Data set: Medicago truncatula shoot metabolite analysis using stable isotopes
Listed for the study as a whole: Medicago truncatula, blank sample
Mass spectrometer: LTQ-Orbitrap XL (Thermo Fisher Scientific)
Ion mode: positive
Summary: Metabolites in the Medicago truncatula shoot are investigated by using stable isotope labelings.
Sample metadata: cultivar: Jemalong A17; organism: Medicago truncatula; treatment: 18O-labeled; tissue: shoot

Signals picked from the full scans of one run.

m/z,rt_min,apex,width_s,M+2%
623.241,22.07,1.7e5,9,-
503.213,22.07,1.5e5,11,-
501.208,22.07,1.5e5,9,-
459.212,22.07,1.0e5,11,-
529.240,22.10,4.6e5,11,-
527.235,22.10,3.6e5,11,-
273.106,22.10,3.2e5,11,-
494.237,22.10,1.1e5,11,-
375.215,22.10,9.7e4,9,-
503.249,22.14,4.5e5,11,-
471.186,22.14,2.8e5,9,14
272.104,22.14,2.3e5,11,-
488.213,22.14,1.1e5,9,-
550.242,22.14,1.0e5,10,-
469.182,22.14,9.3e4,9,-
480.201,22.18,4.4e5,10,-
502.183,22.18,2.0e5,10,-
244.118,22.18,1.7e5,8,-
316.143,22.18,1.7e5,10,-
525.259,22.18,1.0e5,10,-
318.147,22.21,3.9e5,10,-
431.098,22.21,3.3e5,8,-
478.196,22.21,1.6e5,10,-
578.328,22.21,1.2e5,10,-
373.150,22.24,1.4e5,8,-
689.298,22.24,1.4e5,27,-
454.206,22.24,1.2e5,8,-
218.075,22.27,5.5e5,12,-
377.181,22.27,3.8e5,12,-
636.312,22.27,2.8e5,8,-
417.173,22.27,2.2e5,12,-
619.285,22.27,1.8e5,8,-
477.211,22.27,1.8e5,27,67
435.143,22.27,1.5e5,10,-
217.073,22.27,1.1e5,12,-
641.267,22.27,1.1e5,8,-
587.152,22.27,9.5e4,8,-
457.232,22.27,9.4e4,8,-
249.061,22.31,5.6e5,10,15
412.218,22.31,3.3e5,10,-
231.050,22.31,2.5e5,14,-
607.237,22.31,1.6e5,8,-
714.334,22.31,1.4e5,8,-
345.131,22.31,1.4e5,10,-
697.307,22.31,1.4e5,8,-
389.142,22.34,4.8e5,10,10
321.145,22.34,3.1e5,10,-
379.100,22.34,3.0e5,8,-
223.570,22.34,2.0e5,10,-
198.036,22.34,1.1e5,8,-
218.550,22.34,1.1e5,8,-
623.125,22.37,6.4e5,11,-
629.138,22.37,1.7e5,11,-
409.138,22.37,1.1e5,8,-
535.200,22.37,1.1e5,9,-
530.245,22.41,3.8e5,11,-
525.188,22.41,1.3e5,9,-
309.158,22.41,1.2e5,9,-
611.150,22.45,1.4e5,9,32
383.182,22.45,9.5e4,11,-
707.294,22.48,1.3e5,9,-
498.257,22.48,1.3e5,9,-
550.242,22.52,1.3e5,9,-
715.211,22.52,1.2e5,9,-
548.238,22.52,9.8e4,9,-
505.265,22.56,5.7e5,9,-
531.255,22.56,4.9e5,9,10
354.176,22.56,4.5e5,9,13
366.176,22.56,4.2e5,9,-
529.251,22.56,3.5e5,9,-
274.114,22.56,2.6e5,9,-
359.132,22.56,2.4e5,11,13
273.112,22.56,2.1e5,9,-
371.132,22.56,2.0e5,9,-
208.565,22.56,1.6e5,11,-
214.565,22.56,1.2e5,9,-
527.247,22.56,1.0e5,9,-
1103.543,22.59,4.1e5,9,19
1101.538,22.59,2.6e5,9,-
580.254,22.59,2.4e5,11,-
971.500,22.59,2.3e5,9,21
1138.580,22.59,2.0e5,11,27
969.496,22.59,1.8e5,9,-
579.252,22.59,1.7e5,9,-
127.112,22.59,1.4e5,13,-
1136.576,22.59,1.3e5,11,-
1099.534,22.59,1.1e5,11,-
578.250,22.59,9.4e4,7,-
145.122,22.63,5.5e5,9,-
415.158,22.63,4.1e5,11,11
236.578,22.63,2.0e5,9,-
185.131,22.67,1.0e5,11,-
306.191,22.71,1.2e5,23,-
301.165,22.74,1.0e5,8,-
175.039,22.74,1.0e5,8,-
430.171,22.74,1.0e5,8,-
477.211,22.77,1.7e5,11,-
449.179,22.77,1.3e5,9,-
249.061,22.80,4.3e5,9,14
227.128,22.80,1.9e5,9,-
411.125,22.80,1.3e5,9,-
615.214,22.80,1.2e5,7,-
384.195,22.80,9.8e4,9,-
127.039,22.82,5.0e5,9,-
755.296,22.82,4.9e5,7,26
405.107,22.82,3.7e5,9,10
313.129,22.82,2.8e5,9,-
405.116,22.82,2.6e5,9,14
223.571,22.82,2.5e5,9,-
569.210,22.82,2.5e5,7,-
213.040,22.82,2.4e5,9,-
771.260,22.82,2.3e5,9,29
385.163,22.82,2.3e5,7,-
204.059,22.82,2.0e5,9,-
212.063,22.82,1.8e5,10,-
421.080,22.82,1.7e5,9,-
105.018,22.82,1.7e5,9,-
777.278,22.82,1.6e5,9,-
383.159,22.82,1.3e5,9,-
442.192,22.82,1.2e5,9,-
420.072,22.82,9.8e4,9,-
776.356,22.85,3.7e5,7,24
397.196,22.85,3.1e5,8,10
781.311,22.85,1.9e5,8,26
759.329,22.85,1.1e5,12,26
399.142,22.88,1.5e5,10,-
634.262,22.88,1.4e5,8,-
617.236,22.88,1.4e5,8,-
615.231,22.88,1.1e5,8,-
609.326,22.91,1.3e5,12,-
939.387,22.91,9.3e4,7,86
802.371,22.94,4.7e5,8,26
785.345,22.94,3.4e5,8,29
546.222,22.94,3.3e5,10,-
357.155,22.94,3.2e5,8,-
412.149,22.94,3.1e5,8,-
236.578,22.94,2.6e5,12,-
807.327,22.94,2.2e5,8,27
127.112,22.94,2.2e5,12,-
431.132,22.94,2.1e5,8,12
109.101,22.94,1.9e5,12,-
437.140,22.94,1.6e5,8,-
823.291,22.94,1.3e5,8,-
225.070,22.94,1.1e5,10,-
507.139,22.94,1.1e5,8,-
431.123,22.96,3.4e5,8,7
829.309,22.96,1.8e5,8,-
709.309,22.96,1.6e5,8,68
447.095,22.96,1.4e5,8,-
752.353,22.96,1.2e5,7,-
584.238,22.96,1.1e5,8,-
393.165,22.96,1.0e5,8,-
480.201,22.99,3.8e5,8,-
473.191,22.99,3.0e5,9,-
478.197,22.99,1.6e5,8,-
471.269,23.02,2.2e5,9,-
331.164,23.02,1.9e5,9,-
469.265,23.02,1.9e5,9,-
349.175,23.02,1.5e5,9,-
415.206,23.02,1.0e5,9,-
248.113,23.05,2.3e5,10,-
435.127,23.09,1.3e5,10,-
145.122,23.12,6.2e5,10,-
430.171,23.12,2.6e5,10,-
395.134,23.12,1.7e5,10,-
351.158,23.15,3.3e5,10,-
349.153,23.15,2.2e5,10,-
471.258,23.15,1.7e5,13,22
451.218,23.15,1.6e5,9,-
428.242,23.15,1.3e5,7,-
797.335,23.15,1.3e5,9,-
182.190,23.15,1.2e5,10,-
442.229,23.15,1.2e5,10,-
425.202,23.15,9.6e4,9,-
675.304,23.15,9.2e4,15,-
357.155,23.18,5.7e5,9,6
807.327,23.18,4.7e5,7,29
431.123,23.18,3.8e5,9,12
412.150,23.18,3.7e5,7,-
127.112,23.18,2.9e5,11,-
236.578,23.18,2.8e5,11,-
109.101,23.18,2.2e5,11,-
431.132,23.18,1.8e5,11,-
437.140,23.18,1.4e5,11,-
217.067,23.18,1.4e5,11,-
608.234,23.18,1.3e5,7,-
447.095,23.18,1.1e5,11,-
823.291,23.18,1.0e5,7,-
468.208,23.18,9.3e4,11,-
532.232,23.21,3.0e5,7,-
626.280,23.21,2.4e5,7,19
664.328,23.21,1.8e5,9,24
209.142,23.21,1.7e5,11,-
557.270,23.21,1.6e5,9,14
477.199,23.21,1.6e5,11,-
530.228,23.21,1.5e5,9,-
477.211,23.21,1.4e5,11,-
946.383,23.21,1.2e5,9,-
574.296,23.21,1.1e5,9,-
229.157,23.21,9.4e4,11,-
